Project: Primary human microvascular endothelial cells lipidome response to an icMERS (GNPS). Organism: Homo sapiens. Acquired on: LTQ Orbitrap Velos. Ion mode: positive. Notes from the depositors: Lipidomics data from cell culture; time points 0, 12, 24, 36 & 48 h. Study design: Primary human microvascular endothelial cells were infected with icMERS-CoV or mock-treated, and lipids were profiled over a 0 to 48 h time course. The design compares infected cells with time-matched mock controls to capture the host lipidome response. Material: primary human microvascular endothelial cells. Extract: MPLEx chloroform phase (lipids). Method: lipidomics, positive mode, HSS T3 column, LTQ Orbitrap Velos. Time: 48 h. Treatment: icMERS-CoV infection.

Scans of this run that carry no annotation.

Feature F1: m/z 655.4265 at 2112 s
95.9482 12
98.9813 13
123.0403 17
215.1951 13
230.8294 15
318.2794 14
357.0930 15
506.4940 15
543.3976 100
620.5301 13

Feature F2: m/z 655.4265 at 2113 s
281.3065 6
431.3817 5
515.4271 7
525.3934 6
529.5717 8
543.5316 94
553.4442 5
567.6028 13
571.2958 7
579.5866 7
595.6223 8
597.7048 15
599.3976 30
608.7211 5
619.5351 11
623.7526 5
637.4777 28
638.4539 100

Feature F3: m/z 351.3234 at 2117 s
95.0848 63
97.1005 44
109.1006 85
111.1163 35
113.0591 28
123.1163 76
137.1319 100
151.1475 44
165.1266 27
165.1632 29
179.1424 25
179.1789 38
183.1372 61
207.1736 23
249.2201 25
315.3034 24
333.3139 59
351.3211 70

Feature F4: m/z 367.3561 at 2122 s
95.0848 65
97.1005 57
107.0848 19
109.1005 100
111.0795 19
111.1162 43
121.1005 34
123.1162 79
125.0957 24
125.1316 24
129.0901 21
137.1320 40
149.1318 47
151.1477 35
163.1471 24
165.1628 19
322.3086 30
349.3452 24

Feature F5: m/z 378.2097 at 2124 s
97.1004 54
111.1163 53
125.0691 50
128.9052 61
211.7507 45
233.1445 53
251.0462 51
313.9014 44
320.3462 50
360.3306 100
361.3916 48

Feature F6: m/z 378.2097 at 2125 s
98.1187 6
101.1251 6
109.1472 7
123.1178 14
127.1273 5
157.1416 7
165.2104 5
248.1595 23
252.2015 6
276.1595 7
280.3434 10
319.3819 10
322.3590 9
333.1676 7
343.2625 7
350.3877 7
360.4182 100
361.4003 30

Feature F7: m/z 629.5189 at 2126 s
363.2728 2
431.3348 23
461.3321 3
475.3976 7
487.3972 3
500.4050 1
517.3950 41
543.4590 9
556.4684 1
557.4739 1
614.4968 2
629.5200 100

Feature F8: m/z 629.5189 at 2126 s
364.2755 3
431.3140 20
461.3469 5
475.4419 3
487.4296 7
517.4005 100
518.3802 2
543.4360 16

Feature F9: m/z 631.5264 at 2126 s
363.2720 1
364.2771 1
431.3344 1
432.3377 4
433.3415 2
475.3972 2
476.4020 5
477.4048 3
501.4100 1
517.3929 1
518.3997 10
519.4026 11
544.4639 1
545.4660 2
558.4818 1
615.5063 1
616.5046 1
631.5287 100

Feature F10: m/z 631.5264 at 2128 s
364.3330 3
365.3239 3
431.4008 6
432.3585 15
433.3641 9
462.3466 4
463.4479 2
475.4994 4
476.4295 9
477.4393 5
488.4277 6
489.4461 5
501.4592 2
517.5335 17
518.4749 100
519.4281 89
544.4858 10
545.4866 10

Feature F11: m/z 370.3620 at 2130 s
123.1163 2
167.0898 3
296.2205 6
311.3017 2
314.2026 9
317.2942 2
323.3618 3
324.3910 4
325.3465 4
334.3283 8
335.3352 15
342.3201 4
352.3695 100
353.3284 14
370.3657 43

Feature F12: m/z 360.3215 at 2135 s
305.1405 100

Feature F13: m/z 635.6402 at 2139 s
103.0689 3
177.8138 3
326.6956 4
338.1662 3
353.0778 3
445.4294 3
467.1957 17
523.2585 100
579.3194 31
594.0878 3

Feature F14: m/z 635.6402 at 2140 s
338.3219 100
523.3540 7
575.5994 4
577.5501 3
579.3406 44
580.3942 15
617.5457 7
618.4487 13

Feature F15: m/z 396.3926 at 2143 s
109.1409 6
137.1549 7
151.1338 8
267.2145 6
270.3058 8
293.2927 5
298.3578 8
327.3804 9
336.4154 18
338.4148 9
339.2512 5
340.3369 5
350.4146 10
352.4298 6
354.4275 25
368.3884 30
378.4161 100
379.3364 22

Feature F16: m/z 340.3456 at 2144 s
241.2146 2
242.2972 3
255.3210 2
270.3285 4
284.2639 3
296.3112 5
303.2839 3
304.3589 4
305.2977 43
322.3314 10
323.3411 100

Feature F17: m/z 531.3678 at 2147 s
221.2066 4
269.1465 2
323.3446 3
325.2615 7
417.3433 3
419.4203 6
457.3987 11
471.4774 6
473.4788 13
474.4116 12
475.3076 77
486.3397 21
487.4511 5
495.5911 7
510.0930 3
512.4741 3
513.4146 100
514.4676 6

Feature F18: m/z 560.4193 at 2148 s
433.4699 6
472.4695 8
473.3351 100
475.1911 6
476.4617 10
497.4027 7
500.4750 9
503.5563 11
504.4284 23
509.3805 5
515.4003 25
516.3889 7
524.5245 6
525.3486 12
541.5350 21
542.4750 82
543.5278 62
551.6413 7

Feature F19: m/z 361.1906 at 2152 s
249.1318 3
250.1537 2
305.1627 49
306.1757 100
344.3783 5
345.2719 4

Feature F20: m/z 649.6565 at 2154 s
312.3507 100
313.1175 3
338.3461 39
340.0898 9
517.4922 4
531.4393 3
537.3823 2
575.5376 2
589.5531 10
590.5153 3
591.5851 3
593.3621 7
594.3946 4
631.6102 21
632.6744 8

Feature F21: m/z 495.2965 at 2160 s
208.2165 3
270.3329 3
421.3414 3
435.3172 5
437.4038 2
439.2722 17
459.5451 3
477.5163 100

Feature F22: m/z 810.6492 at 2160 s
120.9657 11
150.8173 6
184.0725 100
207.9970 79
211.8571 6
225.0480 6
227.1972 12
253.0560 6
259.1986 6
281.9724 7
338.3438 10
339.2950 6
361.1879 11
425.7057 6
450.3088 6
603.5338 19
605.9551 6
625.5222 14

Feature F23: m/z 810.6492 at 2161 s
207.9955 3
338.3488 8
361.1127 3
417.2421 11
473.2996 100
474.3068 2
625.5469 14
626.6499 2
723.4808 5
751.6989 4
752.8937 3
792.6473 3
793.5685 6

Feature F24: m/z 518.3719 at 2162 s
361.1908 64
417.2533 100
432.3373 8
473.3151 48

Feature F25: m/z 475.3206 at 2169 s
362.1920 5
363.2146 10
417.4099 4
418.3064 36
419.2346 100
419.8472 3
457.3875 5

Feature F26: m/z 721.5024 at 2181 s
184.0594 17
437.2262 18
461.2437 17
477.3646 16
484.0615 19
489.3680 15
565.3722 21
589.5975 18
619.6777 16
661.5157 40
663.5561 80
664.6946 13
676.5938 20
677.6703 15
686.5723 22
689.3662 19
703.4207 100
704.5187 44

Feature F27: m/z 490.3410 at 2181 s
123.1169 5
296.0846 4
309.0187 3
321.1234 35
322.1266 39
323.8724 5
377.1858 36
378.1888 100
397.1852 4
410.8143 4
434.2483 7
437.8120 5

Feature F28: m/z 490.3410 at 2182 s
377.2312 3
378.2976 8
418.3635 2
430.4672 3
433.3420 21
434.2891 100
448.6878 2
455.2164 6
472.5185 28
473.4525 24

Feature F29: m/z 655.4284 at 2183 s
299.2726 11
311.2808 14
341.3513 15
371.2524 22
543.4753 78
567.5466 27
583.5267 10
592.4390 19
595.4753 30
597.5137 23
599.2593 75
609.4323 21
610.5889 10
611.4893 10
621.7200 10
627.6803 13
637.5087 100
638.4471 57

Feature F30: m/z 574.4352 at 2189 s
227.1857 67
228.2136 22
255.2603 74
455.2787 12
473.4783 21
489.4826 13
511.3862 18
514.4278 13
515.4323 26
516.4570 21
517.3981 23
518.3600 26
529.3994 23
539.4335 13
555.6521 20
556.5589 100
557.4080 80
565.4390 42
